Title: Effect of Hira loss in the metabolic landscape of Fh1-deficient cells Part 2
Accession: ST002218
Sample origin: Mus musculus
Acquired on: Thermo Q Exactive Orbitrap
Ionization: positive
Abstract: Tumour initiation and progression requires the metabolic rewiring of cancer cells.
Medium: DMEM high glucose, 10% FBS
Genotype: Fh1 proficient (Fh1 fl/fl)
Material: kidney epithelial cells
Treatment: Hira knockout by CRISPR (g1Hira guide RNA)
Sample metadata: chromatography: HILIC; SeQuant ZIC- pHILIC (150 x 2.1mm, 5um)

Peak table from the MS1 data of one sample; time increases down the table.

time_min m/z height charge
11.48 365.105 1.1e6 1
11.48 513.139 7.6e5 -
11.48 174.992 3.4e5 -
11.48 222.029 2.6e5 -
11.48 831.279 2.5e5 -
11.48 520.333 2.2e5 -
11.48 183.101 1.9e5 -
11.50 184.006 1.1e6 -
11.50 88.076 6.8e5 -
11.50 417.143 6.4e5 -
11.50 344.227 3.5e5 -
11.50 219.097 3.2e5 -
11.50 866.604 3.0e5 -
11.50 208.163 2.6e5 -
11.50 397.167 2.4e5 -
11.50 254.994 1.9e5 -
11.50 191.128 1.8e5 -
11.50 184.128 1.6e5 -
11.50 239.149 9.8e4 -
11.50 696.204 9.6e4 -
11.52 212.083 6.6e5 -
11.52 576.192 3.1e5 -
11.52 95.060 2.4e5 -
11.52 564.359 2.1e5 -
11.52 158.081 2.1e5 -
11.52 306.075 1.8e5 -
11.52 357.253 1.8e5 -
11.52 228.037 1.6e5 -
11.54 582.210 1.1e6 1
11.54 120.102 5.6e5 -
11.54 247.092 1.4e5 -
11.54 247.048 1.1e5 -
11.54 84.064 1.1e5 -
11.54 184.279 1.1e5 -
11.57 473.139 2.8e5 -
11.57 246.079 2.3e5 -
11.57 213.122 1.5e5 -
11.57 771.083 1.4e5 -
11.59 79.021 1.0e6 -
11.59 559.158 6.0e5 1
